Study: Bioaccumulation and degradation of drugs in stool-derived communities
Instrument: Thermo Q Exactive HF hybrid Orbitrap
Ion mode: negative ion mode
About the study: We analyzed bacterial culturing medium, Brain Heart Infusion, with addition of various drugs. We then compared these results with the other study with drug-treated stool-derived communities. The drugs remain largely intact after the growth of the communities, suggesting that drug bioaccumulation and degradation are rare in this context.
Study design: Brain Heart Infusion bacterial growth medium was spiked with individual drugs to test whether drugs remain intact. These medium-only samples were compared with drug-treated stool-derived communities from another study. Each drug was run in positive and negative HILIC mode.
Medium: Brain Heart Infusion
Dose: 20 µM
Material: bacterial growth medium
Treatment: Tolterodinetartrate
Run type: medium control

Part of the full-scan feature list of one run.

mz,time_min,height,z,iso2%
325.152,1.99,2.0e5,-,-
393.098,1.99,1.8e5,-,-
349.060,1.99,1.6e5,-,-
405.236,1.99,1.6e5,-,-
312.132,1.99,1.6e5,-,-
287.110,1.99,1.5e5,-,-
269.088,1.99,1.5e5,-,-
123.056,1.99,1.4e5,-,-
94.980,2.00,1.0e6,-,-
184.072,2.00,7.8e5,1,16
61.987,2.00,5.9e5,-,-
285.113,2.00,4.4e5,-,-
368.194,2.00,3.8e5,-,-
363.129,2.00,3.5e5,-,-
414.200,2.00,3.3e5,-,-
250.133,2.00,2.5e5,-,-
404.171,2.00,2.1e5,-,-
169.098,2.00,1.9e5,-,-
271.145,2.00,1.8e5,-,-
149.045,2.00,1.7e5,-,-
62.284,2.00,1.6e5,-,-
62.283,2.00,1.6e5,-,-
275.045,2.00,1.5e5,-,-
590.251,2.00,1.5e5,-,-
242.052,2.01,4.6e5,-,-
298.130,2.01,4.4e5,1,-
493.315,2.01,3.3e5,1,-
388.209,2.01,2.5e5,-,-
530.239,2.01,2.3e5,-,-
143.034,2.01,2.3e5,-,-
248.024,2.01,2.2e5,-,-
431.192,2.01,2.0e5,-,-
411.108,2.01,1.8e5,-,-
468.247,2.01,1.6e5,-,-
810.390,2.01,1.5e5,-,-
258.052,2.01,1.5e5,-,-
156.012,2.01,1.3e5,-,-
367.105,2.01,4.3e5,1,-
625.303,2.01,4.2e5,1,-
299.034,2.01,2.8e5,-,-
198.088,2.01,2.4e5,-,-
366.109,2.01,1.4e5,-,-
78.781,2.01,1.4e5,-,-
68.995,2.02,1.0e6,-,-
306.157,2.02,7.6e5,1,-
352.163,2.02,2.1e5,-,-
157.014,2.02,1.8e5,-,-
214.083,2.03,1.4e6,-,-
340.224,2.03,1.4e6,1,-
279.148,2.03,5.7e5,-,-
60.793,2.03,4.1e5,-,-
458.263,2.03,4.0e5,-,-
343.096,2.03,3.9e5,-,-
60.792,2.03,3.9e5,-,-
354.141,2.03,3.1e5,-,-
216.930,2.03,2.9e5,-,-
397.209,2.03,2.7e5,-,-
244.169,2.03,2.7e5,-,-
406.235,2.03,2.4e5,-,-
306.167,2.03,2.3e5,-,-
311.159,2.03,2.2e5,-,-
377.229,2.03,2.1e5,-,-
199.181,2.03,2.0e5,-,-
195.114,2.03,1.9e5,-,-
450.236,2.03,1.6e5,-,-
78.779,2.03,1.6e5,-,-
281.145,2.03,1.5e5,-,-
150.055,2.03,1.5e5,-,-
418.256,2.03,1.5e5,-,-
250.060,2.03,1.3e5,-,-
582.315,2.04,3.5e5,-,-
372.157,2.04,3.4e5,1,-
690.384,2.04,2.8e5,-,-
489.272,2.04,1.5e5,-,-
316.167,2.04,7.5e5,-,-
887.469,2.04,7.0e5,1,16
346.141,2.04,4.4e5,1,-
399.261,2.04,2.6e5,-,-
289.104,2.04,1.9e5,-,-
225.052,2.04,1.6e5,-,-
376.224,2.05,7.9e5,-,-
229.119,2.05,4.2e5,-,-
247.039,2.05,3.9e5,-,-
212.092,2.05,2.6e5,-,-
333.029,2.05,1.2e5,-,-
283.120,2.06,1.3e6,1,-
329.126,2.06,3.1e5,-,-
390.167,2.06,2.4e5,-,-
344.097,2.06,1.8e5,-,-
266.115,2.06,5.2e5,1,-
235.120,2.06,5.2e5,-,-
246.848,2.06,2.2e5,-,-
225.865,2.06,2.1e5,-,-
496.315,2.06,1.6e5,-,-
324.791,2.06,1.3e5,-,-
226.862,2.07,1.3e6,-,-
231.932,2.07,9.8e5,-,-
144.909,2.07,8.4e5,-,-
192.077,2.07,7.5e5,-,-
80.964,2.07,3.1e5,-,-
